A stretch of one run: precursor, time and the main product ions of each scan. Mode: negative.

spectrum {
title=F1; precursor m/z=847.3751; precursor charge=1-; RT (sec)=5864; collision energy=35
701.5286; 23.7
700.5605; 100.0
699.5347; 23.9
682.5262; 6.0
555.4175; 2.5
554.5515; 12.6
553.5236; 7.6
536.6113; 3.8
535.6297; 2.1
}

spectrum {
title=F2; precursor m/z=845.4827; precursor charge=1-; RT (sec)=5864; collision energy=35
701.5329; 25.0
700.5842; 100.0
699.5582; 23.4
682.6302; 5.9
554.5491; 11.2
553.5487; 6.4
536.6385; 3.1
}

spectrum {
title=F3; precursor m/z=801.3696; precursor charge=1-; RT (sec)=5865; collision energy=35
670.5334; 23.4
669.4429; 39.2
651.7977; 2.9
564.3612; 6.4
563.2244; 23.9
546.3029; 7.4
545.3044; 12.7
444.1667; 2.5
443.3045; 5.5
311.1989; 5.8
270.1841; 20.9
269.0686; 100.0
268.2218; 2.2
}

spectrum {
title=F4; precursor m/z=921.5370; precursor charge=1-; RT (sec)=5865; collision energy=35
904.8683; 2.0
903.0554; 11.7
877.5992; 2.5
782.8290; 3.5
775.6495; 100.0
774.8878; 9.1
757.4524; 15.9
655.3624; 2.2
507.4426; 10.1
506.3705; 2.3
505.2979; 9.5
489.4073; 6.2
487.5471; 7.0
433.2829; 4.5
431.3467; 7.9
415.3239; 3.6
412.9857; 4.8
285.2209; 2.5
}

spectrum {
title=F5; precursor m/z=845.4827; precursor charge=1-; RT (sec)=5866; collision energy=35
781.0939; 2.6
699.5438; 100.0
681.6285; 6.4
553.5664; 19.5
535.4855; 4.6
}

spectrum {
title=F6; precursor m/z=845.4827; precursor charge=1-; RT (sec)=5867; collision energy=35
700.6594; 43.5
699.5332; 100.0
682.5474; 2.7
681.5577; 7.5
554.5996; 4.4
553.6014; 18.0
535.5357; 5.1
}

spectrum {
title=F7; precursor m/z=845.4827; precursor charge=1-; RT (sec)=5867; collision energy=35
701.5479; 22.8
700.5641; 100.0
699.5711; 22.2
682.5984; 5.2
681.8634; 2.2
554.5442; 10.9
553.5361; 4.9
536.6625; 3.5
}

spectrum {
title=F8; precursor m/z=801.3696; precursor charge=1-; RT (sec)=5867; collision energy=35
670.5511; 17.9
669.4366; 33.5
651.3550; 5.2
564.4171; 11.5
563.2744; 27.8
546.3341; 3.9
545.2654; 15.6
443.1308; 3.2
311.0757; 3.7
270.0414; 15.3
269.0714; 100.0
}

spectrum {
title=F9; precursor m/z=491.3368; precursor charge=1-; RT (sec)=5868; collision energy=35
473.4355; 100.0
313.3848; 35.1
}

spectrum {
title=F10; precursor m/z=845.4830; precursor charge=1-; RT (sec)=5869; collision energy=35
700.6386; 38.9
699.5793; 100.0
681.5307; 6.8
554.6391; 5.8
553.5919; 15.1
535.5450; 5.3
}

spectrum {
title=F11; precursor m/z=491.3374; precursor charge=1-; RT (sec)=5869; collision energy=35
473.4844; 100.0
447.3615; 2.0
313.3437; 33.8
}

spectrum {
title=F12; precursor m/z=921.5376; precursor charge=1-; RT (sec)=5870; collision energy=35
903.4907; 4.0
775.5001; 100.0
757.5434; 6.5
719.4438; 3.8
638.2370; 2.5
507.2302; 13.6
505.3687; 5.6
489.3561; 11.5
488.2991; 2.1
487.2388; 8.6
433.3944; 6.8
431.3060; 2.8
412.9932; 3.6
}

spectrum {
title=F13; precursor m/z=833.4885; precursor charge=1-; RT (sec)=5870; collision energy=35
816.5598; 6.1
815.4223; 11.3
814.4550; 8.5
789.4907; 6.0
787.4949; 16.7
786.3725; 16.7
773.3318; 6.8
763.4673; 22.2
735.4233; 18.7
721.6177; 15.9
720.8289; 12.3
695.5519; 13.0
639.7474; 9.2
611.5712; 8.2
578.4270; 6.3
577.3681; 26.7
540.4479; 12.5
539.3801; 100.0
}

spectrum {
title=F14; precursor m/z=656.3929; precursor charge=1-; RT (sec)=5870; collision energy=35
641.4980; 7.4
638.5754; 10.2
620.3603; 15.4
612.8588; 12.1
610.4450; 13.9
609.5268; 20.1
594.6783; 14.9
593.9850; 13.5
576.5261; 6.9
474.3681; 68.4
456.2808; 8.8
403.1843; 8.8
402.3445; 10.2
390.3045; 18.3
389.1149; 35.2
387.3539; 7.3
277.2993; 100.0
199.2091; 64.1
}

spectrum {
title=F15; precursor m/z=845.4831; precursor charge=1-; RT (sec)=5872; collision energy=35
782.0536; 2.1
700.6377; 43.0
699.5629; 100.0
682.5695; 3.0
681.5594; 7.1
554.6142; 6.2
553.5580; 13.6
536.6885; 2.5
535.5422; 4.7
}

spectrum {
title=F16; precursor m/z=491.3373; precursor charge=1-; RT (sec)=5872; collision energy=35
473.4420; 100.0
313.2613; 28.1
}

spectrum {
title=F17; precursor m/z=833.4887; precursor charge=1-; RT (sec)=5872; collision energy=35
815.6201; 6.7
796.3188; 6.5
787.6002; 21.5
786.6772; 20.2
775.6962; 7.2
763.6373; 11.9
735.6188; 22.9
695.5212; 15.4
681.7448; 6.8
653.3115; 7.5
639.5936; 9.1
625.4371; 7.5
611.4787; 9.7
595.4855; 6.2
581.2150; 7.1
577.3887; 52.6
540.4514; 8.1
539.3489; 100.0
}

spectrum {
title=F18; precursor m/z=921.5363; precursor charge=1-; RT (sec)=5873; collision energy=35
904.6337; 2.1
903.6220; 3.6
788.1434; 2.2
775.6076; 100.0
774.0602; 3.5
757.5191; 5.0
735.2747; 2.5
719.7606; 2.7
507.4666; 11.5
505.3815; 17.4
489.4545; 7.3
487.3800; 5.7
433.3388; 8.1
431.4260; 6.3
415.2313; 4.9
413.3495; 2.8
}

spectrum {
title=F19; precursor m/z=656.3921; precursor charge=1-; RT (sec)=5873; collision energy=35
641.8587; 9.3
639.7449; 17.3
639.0663; 21.9
638.1809; 24.9
610.5690; 5.6
587.7518; 4.4
547.5482; 5.6
504.5129; 5.2
474.3403; 29.9
458.3708; 4.7
443.4193; 4.5
403.0538; 7.4
395.7512; 4.6
389.3955; 21.9
387.3600; 13.4
368.4040; 5.5
277.3350; 98.7
199.1522; 100.0
}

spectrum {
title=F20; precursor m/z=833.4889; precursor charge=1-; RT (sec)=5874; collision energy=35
815.5660; 9.7
787.5491; 21.8
786.5827; 13.8
763.5296; 31.9
735.8864; 7.9
735.2137; 14.7
723.6863; 13.5
721.5380; 13.7
709.6854; 8.2
695.5001; 11.4
681.3694; 11.6
667.6385; 8.2
653.5059; 12.9
635.2531; 9.1
577.3360; 46.6
540.3033; 10.5
539.3192; 100.0
385.0417; 8.3
}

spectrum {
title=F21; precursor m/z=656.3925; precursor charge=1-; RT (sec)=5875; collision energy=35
641.0650; 14.4
639.5012; 8.7
638.3625; 21.5
613.3002; 5.8
612.1709; 6.6
610.4825; 10.3
588.6544; 5.5
582.6126; 8.0
566.7442; 4.4
527.4695; 4.2
474.3047; 36.7
456.2917; 4.4
421.4770; 3.9
389.4313; 19.7
385.2549; 6.3
313.0238; 3.5
277.3436; 61.3
199.1223; 100.0
}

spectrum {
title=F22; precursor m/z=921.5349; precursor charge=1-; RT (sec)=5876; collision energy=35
904.4993; 6.9
776.6096; 75.0
775.5510; 100.0
758.7175; 9.6
758.0173; 3.9
508.4548; 3.9
507.4563; 9.8
506.3378; 2.2
505.4897; 13.3
490.4669; 4.2
489.4952; 5.3
488.4576; 4.6
487.4152; 4.6
434.4594; 2.2
431.3613; 3.3
415.2888; 7.9
413.3645; 3.9
}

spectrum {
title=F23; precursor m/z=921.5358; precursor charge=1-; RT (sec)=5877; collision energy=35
776.6656; 100.0
775.5349; 88.4
758.5489; 4.3
757.4467; 2.8
508.4250; 3.7
507.5078; 7.1
505.5258; 5.5
490.4091; 3.4
489.3662; 5.8
487.4077; 7.6
433.3684; 10.7
432.3706; 4.7
431.4411; 5.5
414.4316; 2.4
}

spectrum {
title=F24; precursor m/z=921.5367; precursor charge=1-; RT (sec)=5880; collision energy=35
776.6943; 50.5
775.6074; 100.0
758.5641; 4.0
757.6296; 5.7
508.4745; 2.3
507.4600; 14.7
505.4326; 9.7
489.5046; 10.4
488.7531; 6.2
487.2418; 11.2
433.4971; 2.8
432.6663; 3.0
431.1622; 7.1
416.3082; 2.9
415.3391; 5.8
413.2507; 2.9
}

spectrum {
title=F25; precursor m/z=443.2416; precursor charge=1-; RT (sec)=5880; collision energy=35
427.4685; 19.9
425.4832; 65.1
413.0463; 11.1
412.4075; 13.8
407.3495; 41.3
399.2755; 26.5
397.2477; 18.1
389.3364; 31.8
387.4542; 100.0
385.4011; 16.1
374.1077; 25.2
355.2729; 9.9
353.3013; 31.1
335.3157; 13.1
324.0905; 9.9
269.1583; 14.0
205.2059; 10.7
191.0687; 28.8
}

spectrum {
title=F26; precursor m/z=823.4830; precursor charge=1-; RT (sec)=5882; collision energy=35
807.6259; 21.7
805.5317; 51.9
804.3723; 45.9
790.5533; 13.3
786.5668; 26.0
785.6996; 11.3
779.4957; 27.3
776.9067; 21.5
776.1850; 43.0
763.5461; 100.0
762.5369; 31.8
676.5974; 22.9
591.6271; 13.3
551.3639; 11.4
544.4869; 14.5
531.4024; 13.6
418.2061; 11.1
259.0132; 13.6
}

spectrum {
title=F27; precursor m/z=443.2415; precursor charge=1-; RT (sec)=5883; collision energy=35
424.7816; 60.8
407.1525; 45.8
399.3125; 71.6
398.1056; 24.2
397.1862; 38.2
394.2469; 10.1
387.2807; 100.0
371.1819; 18.3
355.7214; 14.5
353.3659; 13.2
341.1325; 10.6
335.1298; 20.2
326.2775; 12.4
295.2059; 13.5
293.0394; 10.1
237.1227; 15.9
231.0907; 21.2
179.1650; 12.0
}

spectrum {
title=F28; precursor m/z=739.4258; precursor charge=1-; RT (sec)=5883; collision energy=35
721.4644; 15.9
716.9766; 3.5
703.6301; 6.3
695.5497; 3.1
694.0372; 2.3
693.2502; 100.0
665.3330; 2.4
517.4404; 3.9
395.1855; 2.8
277.3407; 7.7
}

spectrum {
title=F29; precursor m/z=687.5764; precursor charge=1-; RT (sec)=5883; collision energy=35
672.4233; 8.2
671.8217; 14.1
668.4789; 4.2
651.2428; 4.4
644.3190; 5.1
643.1899; 5.7
641.7481; 100.0
639.9556; 4.1
627.3865; 11.4
603.5698; 5.6
541.3635; 3.3
437.8401; 4.7
433.4688; 4.7
373.1956; 5.2
295.3195; 3.7
281.2177; 3.9
280.2620; 5.0
279.2854; 4.7
}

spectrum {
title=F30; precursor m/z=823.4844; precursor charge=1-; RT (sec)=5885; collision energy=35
806.3154; 12.4
805.3676; 41.0
778.9321; 9.3
777.6434; 7.7
776.8183; 7.3
764.2385; 5.5
763.5227; 100.0
739.2767; 11.9
668.4412; 10.2
571.2889; 6.5
563.4540; 10.0
552.3138; 8.5
543.5788; 18.9
485.8505; 12.6
387.2004; 6.2
311.1619; 4.8
277.3339; 12.9
249.1233; 6.3
}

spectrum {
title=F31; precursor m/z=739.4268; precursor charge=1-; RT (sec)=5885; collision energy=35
722.1667; 2.9
720.9136; 13.0
695.9166; 6.5
693.2792; 100.0
685.2551; 3.4
675.0223; 2.2
631.6615; 4.3
629.7140; 2.3
531.7836; 3.6
518.4466; 4.4
513.7684; 3.7
459.3537; 4.2
387.1099; 3.4
279.2803; 4.6
277.2321; 5.7
}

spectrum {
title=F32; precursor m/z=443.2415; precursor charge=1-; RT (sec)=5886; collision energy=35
427.1810; 16.9
424.9038; 91.9
413.4514; 12.9
408.0165; 9.6
407.1428; 45.6
399.2497; 29.6
396.9330; 26.5
389.3700; 18.3
387.4412; 100.0
383.4395; 13.7
372.2757; 13.7
367.8432; 12.3
358.9673; 9.5
353.2914; 25.6
337.3904; 28.6
311.1981; 10.6
293.0822; 21.7
285.0649; 10.9
}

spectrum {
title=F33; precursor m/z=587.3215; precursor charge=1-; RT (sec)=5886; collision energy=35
569.8074; 24.5
568.9427; 27.2
551.5365; 69.9
543.2227; 2.3
533.5999; 5.8
515.5008; 5.0
513.2501; 7.7
489.1580; 3.0
487.2712; 4.8
479.5594; 6.0
460.4783; 2.8
458.9514; 4.0
445.5439; 2.9
423.4319; 3.3
405.2445; 2.4
362.2234; 3.3
319.1168; 2.2
279.3514; 100.0
}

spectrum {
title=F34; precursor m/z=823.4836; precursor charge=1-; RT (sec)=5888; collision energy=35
806.4330; 9.1
805.6354; 9.9
804.7470; 27.9
787.8077; 27.7
786.6999; 27.4
779.6904; 10.6
777.6068; 9.9
763.4771; 100.0
762.4579; 6.5
743.6897; 9.5
695.3396; 5.7
675.5574; 12.4
577.5152; 9.5
554.4105; 13.9
537.3091; 23.7
527.4510; 10.4
388.9985; 7.1
363.3643; 7.5
}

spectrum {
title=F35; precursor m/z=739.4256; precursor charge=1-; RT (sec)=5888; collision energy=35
730.5070; 2.4
721.4630; 2.1
717.4454; 3.4
711.9086; 2.9
701.9161; 4.5
693.3251; 100.0
641.5210; 5.3
625.9557; 5.3
622.6340; 2.7
569.3705; 3.7
568.3679; 4.5
536.3287; 2.7
533.6741; 2.3
484.1393; 2.9
477.3734; 3.1
433.3320; 7.1
415.0536; 2.8
339.2026; 3.0
}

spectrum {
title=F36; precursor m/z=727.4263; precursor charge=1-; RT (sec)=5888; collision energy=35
709.5714; 91.9
695.3134; 16.2
681.1729; 23.8
677.5698; 13.9
673.8549; 32.9
672.9469; 38.3
643.7076; 24.7
640.5367; 15.3
627.6442; 19.0
625.0676; 18.5
580.8138; 15.1
555.7642; 19.5
499.4975; 12.3
475.5109; 15.7
387.4553; 30.8
295.3146; 28.7
277.1635; 100.0
249.2068; 25.8
}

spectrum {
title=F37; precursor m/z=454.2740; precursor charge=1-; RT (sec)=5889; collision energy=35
435.8795; 5.8
408.3709; 100.0
407.3455; 7.2
}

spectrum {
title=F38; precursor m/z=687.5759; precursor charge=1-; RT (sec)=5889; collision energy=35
679.6441; 4.1
672.1823; 4.3
670.4048; 6.8
669.4194; 17.9
651.3942; 7.2
647.2402; 3.9
643.2860; 29.5
641.7037; 100.0
631.3242; 7.2
626.3267; 8.9
611.5580; 4.4
603.1368; 6.8
576.3307; 8.2
533.1641; 4.0
424.4616; 3.3
397.3954; 4.1
295.2736; 5.1
281.1435; 3.8
}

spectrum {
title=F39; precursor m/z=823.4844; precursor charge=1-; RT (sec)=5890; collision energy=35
818.8155; 11.9
806.8080; 9.5
806.0466; 34.8
788.9042; 12.7
787.6494; 11.4
786.6834; 27.6
781.9442; 6.0
778.2375; 73.1
764.5446; 100.0
763.7412; 84.3
734.5644; 14.3
696.3200; 12.9
679.9160; 16.3
657.6985; 5.8
493.3301; 7.5
475.7906; 6.2
325.0716; 4.8
278.7113; 9.9
}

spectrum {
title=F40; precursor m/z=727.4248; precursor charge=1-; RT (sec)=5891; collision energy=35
711.8304; 10.5
710.4220; 24.9
709.5544; 39.4
691.2836; 12.0
683.6595; 16.4
681.4045; 40.7
667.6922; 11.5
581.6371; 10.8
579.6020; 14.4
495.5897; 9.9
431.3095; 14.7
415.2487; 9.9
405.0377; 13.1
403.9485; 11.9
309.2226; 18.4
277.3258; 100.0
261.2426; 12.5
226.7890; 9.0
}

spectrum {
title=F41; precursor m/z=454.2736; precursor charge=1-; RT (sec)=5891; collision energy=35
436.0655; 4.6
408.4153; 100.0
407.4767; 11.6
}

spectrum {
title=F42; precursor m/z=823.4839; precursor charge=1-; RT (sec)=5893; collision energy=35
806.8967; 35.8
805.5506; 51.5
796.4602; 28.7
788.7006; 7.0
787.7098; 8.4
786.7869; 20.0
780.5298; 11.3
778.2859; 9.5
764.4647; 55.2
763.3159; 100.0
740.5167; 10.3
728.4490; 22.6
727.0817; 6.8
649.7909; 7.6
621.8783; 7.8
583.3467; 8.8
478.1085; 9.0
477.2637; 11.7
}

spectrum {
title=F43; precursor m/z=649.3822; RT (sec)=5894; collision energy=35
631.5897; 10.0
613.4826; 2.4
606.6430; 2.9
605.3067; 100.0
603.4156; 8.4
593.3425; 2.2
589.3828; 7.5
587.6452; 2.8
577.4898; 2.8
576.7134; 2.0
411.2239; 2.2
393.2031; 2.8
387.2054; 7.8
349.3452; 4.2
325.3560; 2.3
307.0967; 2.8
}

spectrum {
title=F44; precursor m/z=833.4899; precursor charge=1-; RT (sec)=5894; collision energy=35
816.5794; 12.9
796.4719; 5.5
788.9033; 18.0
788.1796; 27.1
786.8691; 7.1
764.6810; 7.6
763.3065; 18.8
735.9051; 26.7
721.5264; 6.2
695.5717; 12.9
667.9298; 8.5
651.5523; 7.0
581.4982; 10.9
578.3333; 10.2
577.2845; 43.9
541.4933; 5.5
540.4229; 34.5
539.3759; 100.0
}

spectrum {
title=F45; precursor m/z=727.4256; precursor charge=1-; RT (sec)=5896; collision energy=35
710.5915; 35.4
709.7457; 34.8
709.0407; 28.1
691.7572; 9.0
684.5563; 8.8
683.8732; 10.0
682.4625; 100.0
667.4545; 19.8
653.4932; 8.7
580.7249; 14.3
476.5407; 11.5
463.4313; 16.8
449.4219; 25.5
447.2045; 11.7
405.2969; 35.4
397.0638; 11.3
302.2232; 8.8
278.2187; 8.7
}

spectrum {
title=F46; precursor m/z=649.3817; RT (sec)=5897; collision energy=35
633.5663; 4.3
631.4603; 13.4
630.7119; 5.2
616.1295; 2.9
605.3440; 100.0
603.0040; 3.9
593.6212; 7.9
591.6737; 6.0
565.4599; 5.7
564.1343; 4.3
536.8489; 3.3
463.7485; 3.5
387.2399; 10.5
369.1724; 3.1
349.1807; 10.5
279.2982; 19.1
255.2598; 16.4
235.0623; 3.5
}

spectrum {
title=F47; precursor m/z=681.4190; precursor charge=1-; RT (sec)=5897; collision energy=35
663.6303; 15.2
646.4822; 5.5
637.2127; 32.6
635.0558; 15.1
599.5286; 11.9
597.4117; 20.4
596.4441; 9.0
593.8176; 7.4
486.8784; 8.6
447.2381; 62.6
429.2932; 66.9
417.1149; 6.5
339.2484; 5.5
272.3388; 6.8
253.1754; 5.9
251.2703; 100.0
234.7997; 5.9
211.1497; 98.7
}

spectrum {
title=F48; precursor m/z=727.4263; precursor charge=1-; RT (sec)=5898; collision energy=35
713.0226; 6.1
710.8491; 9.3
709.9127; 22.1
709.1289; 11.4
684.2224; 7.4
682.4552; 28.9
673.5217; 6.3
668.7507; 5.8
643.2909; 8.1
610.4888; 9.3
500.3932; 8.5
449.1510; 6.0
424.4340; 8.0
423.4451; 8.7
405.2199; 20.0
291.2214; 8.8
278.2806; 20.0
277.2284; 100.0
}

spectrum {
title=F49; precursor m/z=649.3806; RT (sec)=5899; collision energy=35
632.2402; 3.5
631.5232; 8.1
621.4883; 6.4
613.0052; 5.1
611.7667; 3.5
605.2082; 100.0
604.1113; 3.3
603.1579; 5.9
595.2867; 4.3
563.1625; 5.4
561.6884; 3.0
541.3288; 3.4
424.4308; 3.6
395.2128; 2.9
387.1817; 11.8
351.3089; 5.0
279.3330; 7.4
255.3225; 23.7
}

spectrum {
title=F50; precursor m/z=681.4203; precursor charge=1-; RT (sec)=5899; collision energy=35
664.2310; 21.2
663.2927; 33.7
648.5599; 8.7
644.9643; 12.9
637.4497; 13.5
635.5201; 14.7
625.5930; 8.6
605.4225; 16.8
603.2479; 19.8
597.4271; 9.3
556.6508; 8.5
519.7158; 19.0
487.1424; 30.9
447.3552; 59.1
429.3616; 41.2
251.1826; 100.0
235.0543; 20.4
211.2097; 81.8
}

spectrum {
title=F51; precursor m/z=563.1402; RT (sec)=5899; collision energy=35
518.3509; 2.6
443.1828; 5.4
431.2557; 20.0
371.1605; 2.2
311.0297; 3.5
269.1735; 100.0
}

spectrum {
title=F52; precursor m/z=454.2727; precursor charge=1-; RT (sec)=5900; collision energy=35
436.0287; 4.9
408.3582; 100.0
407.4111; 11.1
}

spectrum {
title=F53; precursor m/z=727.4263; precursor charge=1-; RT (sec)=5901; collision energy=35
710.5199; 17.2
709.5259; 20.7
691.7011; 7.3
682.4825; 8.1
681.6824; 9.7
668.6686; 7.0
667.3914; 5.7
652.4005; 4.9
626.3983; 5.4
609.7576; 6.1
581.4809; 7.6
467.7441; 6.6
406.2274; 5.6
405.1724; 9.5
341.1741; 6.6
291.2874; 6.3
278.2148; 18.4
277.2399; 100.0
}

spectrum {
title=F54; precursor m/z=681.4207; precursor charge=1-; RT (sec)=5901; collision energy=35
663.7210; 6.4
663.0525; 24.0
649.3533; 9.1
637.2833; 27.8
635.5429; 12.7
608.1188; 5.2
598.8601; 4.6
519.4970; 4.8
487.3517; 7.1
481.3914; 7.6
447.2831; 66.6
429.2597; 51.9
397.4353; 4.2
290.1196; 4.0
253.1164; 8.6
251.3001; 86.6
211.1763; 100.0
192.9887; 4.7
}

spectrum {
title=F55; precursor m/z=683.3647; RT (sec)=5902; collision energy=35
665.5107; 71.4
664.1990; 20.7
638.7886; 21.1
627.6312; 13.2
615.2344; 15.4
593.6122; 12.1
578.4218; 13.9
449.2294; 12.6
448.3985; 40.8
430.3573; 13.8
429.2507; 19.2
419.3839; 24.7
383.2723; 42.7
255.2262; 100.0
252.2868; 13.3
251.2719; 21.1
212.1679; 16.0
211.1097; 19.8
}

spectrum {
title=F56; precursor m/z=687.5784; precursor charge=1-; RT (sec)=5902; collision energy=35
671.8832; 6.5
669.6654; 10.2
644.1503; 2.7
643.3094; 6.2
641.6148; 100.0
629.5448; 2.7
627.2783; 8.5
623.2422; 2.8
603.2406; 5.8
555.2099; 3.4
513.2345; 4.0
429.4350; 2.5
423.3494; 2.9
391.1238; 4.4
280.3378; 5.4
279.1650; 3.3
268.2112; 3.4
255.2579; 3.0
}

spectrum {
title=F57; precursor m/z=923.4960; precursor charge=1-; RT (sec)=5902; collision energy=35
905.3967; 26.2
879.5352; 14.5
859.0225; 20.5
848.4114; 16.8
839.4816; 16.3
831.5548; 20.9
819.3293; 15.2
777.6884; 70.4
776.6412; 100.0
775.4713; 14.6
758.2069; 16.9
732.7794; 14.8
644.9495; 16.4
627.5405; 14.0
508.4299; 18.9
507.7944; 13.7
490.4184; 15.5
433.4507; 15.6
}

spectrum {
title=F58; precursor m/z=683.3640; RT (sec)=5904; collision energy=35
667.5909; 31.7
665.5617; 100.0
664.8738; 30.9
648.1527; 12.8
623.2844; 37.8
607.1785; 21.8
605.8630; 17.7
593.6475; 21.0
565.4183; 37.5
448.2300; 26.6
447.0318; 26.1
429.6589; 19.5
427.0970; 13.6
405.3061; 18.6
383.1899; 43.7
353.2267; 13.9
235.1476; 13.8
211.0344; 54.2
}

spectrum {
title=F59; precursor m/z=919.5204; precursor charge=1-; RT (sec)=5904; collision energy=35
902.2505; 2.2
901.2917; 2.8
773.6271; 100.0
773.0113; 9.0
755.7075; 9.7
505.3793; 17.0
487.3266; 4.6
431.2769; 3.6
}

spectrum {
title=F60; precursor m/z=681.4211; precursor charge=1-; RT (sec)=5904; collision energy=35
664.0623; 36.4
650.5440; 9.6
636.4678; 15.5
622.4751; 10.6
620.0457; 7.5
607.8323; 12.2
576.5484; 11.8
573.6588; 8.9
488.3970; 16.4
487.2672; 20.3
448.2698; 26.2
447.1446; 63.3
430.3799; 27.7
429.4879; 41.0
253.0847; 22.2
251.2967; 80.2
212.2133; 53.3
211.1967; 100.0
}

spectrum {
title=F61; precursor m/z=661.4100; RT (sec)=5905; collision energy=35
645.1060; 15.7
643.3976; 53.4
633.5400; 25.6
617.5146; 83.0
616.7141; 24.3
615.3149; 100.0
609.5871; 32.3
589.6109; 28.0
577.4692; 18.4
567.6270; 30.4
512.9464; 39.5
479.1832; 14.1
407.3312; 16.1
405.2437; 20.6
376.4483; 29.4
365.3178; 27.0
277.3303; 46.9
243.1404; 18.7
}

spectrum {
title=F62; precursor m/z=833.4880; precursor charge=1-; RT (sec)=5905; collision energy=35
789.0281; 6.4
788.1574; 26.6
775.9698; 5.7
775.2093; 5.5
764.5556; 12.4
763.6982; 30.7
735.6944; 22.7
723.4217; 12.3
721.6859; 16.4
696.4345; 5.6
695.5696; 7.5
639.5749; 11.0
611.4299; 8.9
578.4594; 7.7
577.4329; 46.1
540.4270; 23.5
539.3775; 100.0
413.3855; 9.4
}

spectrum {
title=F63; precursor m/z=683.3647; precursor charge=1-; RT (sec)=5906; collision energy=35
665.4567; 25.4
647.6539; 20.2
639.2206; 29.1
607.5114; 11.7
487.9943; 9.2
449.2510; 13.3
448.3653; 24.5
447.2999; 14.4
430.2958; 21.4
429.3299; 31.0
427.1278; 16.8
383.2448; 30.8
357.3625; 9.5
269.1786; 15.7
255.3121; 100.0
252.2972; 26.1
251.2551; 22.9
211.1528; 26.4
}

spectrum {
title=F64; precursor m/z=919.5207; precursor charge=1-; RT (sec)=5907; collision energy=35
901.4291; 2.5
773.6358; 100.0
755.5516; 6.1
505.4719; 17.8
487.4948; 8.1
431.4058; 9.9
413.4046; 5.8
}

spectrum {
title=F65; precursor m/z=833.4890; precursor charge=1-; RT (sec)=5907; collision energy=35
815.6334; 15.4
814.3893; 6.3
787.3382; 10.2
786.5545; 26.1
765.6882; 5.2
764.6888; 5.6
763.5836; 13.3
753.7619; 5.4
735.6793; 10.3
695.4785; 10.3
667.3026; 11.8
653.5484; 7.2
639.4888; 5.2
611.5499; 11.3
579.4971; 5.5
577.3571; 42.9
576.7484; 8.2
539.3715; 100.0
}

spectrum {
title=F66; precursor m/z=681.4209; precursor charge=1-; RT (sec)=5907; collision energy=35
664.3843; 14.7
660.7415; 9.3
642.2111; 12.8
635.4180; 7.2
551.7398; 6.8
550.6296; 8.9
488.4629; 15.8
467.3226; 6.5
466.4988; 5.9
448.3228; 24.3
447.2802; 25.3
430.1777; 8.4
429.3569; 45.8
381.3947; 6.7
338.8458; 7.4
309.2012; 6.9
252.2499; 40.7
211.1780; 100.0
}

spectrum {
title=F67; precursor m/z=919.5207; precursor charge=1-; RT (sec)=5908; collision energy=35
902.5765; 2.2
774.6405; 76.0
773.5540; 100.0
756.5657; 2.3
755.4152; 3.9
633.8167; 3.5
506.4189; 8.8
505.4197; 24.2
487.3326; 14.9
432.2650; 3.6
431.3022; 13.5
414.3618; 3.5
413.2856; 5.9
}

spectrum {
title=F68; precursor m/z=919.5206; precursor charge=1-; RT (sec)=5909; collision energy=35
773.5404; 100.0
755.6733; 6.3
505.3967; 17.3
487.4612; 9.1
431.4019; 6.7
413.2734; 3.3
}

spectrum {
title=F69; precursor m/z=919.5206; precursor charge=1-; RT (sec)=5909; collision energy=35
774.5805; 81.0
773.5677; 100.0
756.6415; 5.5
755.5285; 4.8
506.4008; 7.4
505.3206; 18.3
487.4445; 11.6
432.4041; 3.0
431.3069; 8.9
414.3763; 3.9
413.3853; 6.7
285.3009; 2.4
}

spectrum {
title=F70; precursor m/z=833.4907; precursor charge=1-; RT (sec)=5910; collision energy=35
815.4119; 12.6
788.1526; 5.3
787.3985; 17.2
786.5274; 19.1
763.5112; 16.6
751.0200; 6.7
735.6783; 23.3
721.5460; 5.0
695.5919; 17.5
681.5771; 4.4
653.3606; 6.7
611.8007; 5.7
598.4943; 5.6
595.5626; 5.1
581.0687; 4.9
577.4263; 44.4
540.4502; 7.4
539.4498; 100.0
}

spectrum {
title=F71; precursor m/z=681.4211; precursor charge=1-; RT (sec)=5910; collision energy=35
665.4398; 5.1
664.4110; 5.2
663.7430; 6.6
646.3424; 17.6
636.0165; 9.4
589.6907; 5.3
565.2808; 6.2
488.2397; 21.4
448.2631; 34.3
447.3192; 29.9
430.1828; 45.0
429.1850; 39.1
339.2979; 6.9
252.2265; 45.0
251.2035; 48.7
235.0956; 10.5
212.2255; 28.3
211.1953; 100.0
}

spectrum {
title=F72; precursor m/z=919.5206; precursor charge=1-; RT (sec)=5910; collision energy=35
775.5604; 53.9
774.5734; 100.0
773.5151; 23.5
757.6019; 3.0
756.5921; 10.0
507.4713; 4.2
506.4711; 12.8
505.4228; 13.8
488.4883; 12.4
487.3665; 3.1
433.4680; 2.4
432.3744; 6.0
431.4897; 2.6
414.3835; 2.9
413.4496; 4.5
285.2419; 2.6
}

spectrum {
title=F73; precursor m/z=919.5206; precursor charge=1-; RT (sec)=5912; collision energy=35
774.5617; 59.1
773.5626; 100.0
756.5095; 2.5
755.5811; 5.2
506.4897; 7.1
505.4114; 21.6
488.4594; 2.8
487.4656; 10.6
432.4852; 2.6
431.3441; 8.7
414.3492; 2.1
413.4488; 5.3
}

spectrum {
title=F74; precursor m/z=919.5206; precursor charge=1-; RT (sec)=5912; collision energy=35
775.6523; 61.6
774.5755; 100.0
773.6636; 32.1
757.6196; 3.3
756.6832; 5.8
507.4003; 3.9
506.4216; 12.4
505.4213; 10.6
489.3954; 2.4
488.4479; 9.6
487.3786; 7.5
433.3693; 2.2
432.4031; 3.3
431.4020; 3.9
414.3289; 3.1
413.3522; 5.2
}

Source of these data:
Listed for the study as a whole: Petroselinum crispum, blank sample
Acquired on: LTQ-FT (Thermo Fisher Scientific)
This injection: treatment: cultivation shelf grown, 34S labeled; cultivar: Paramount; tissue: shoot; organism: Petroselinum crispum
Title: LC-MS analysis of parsley
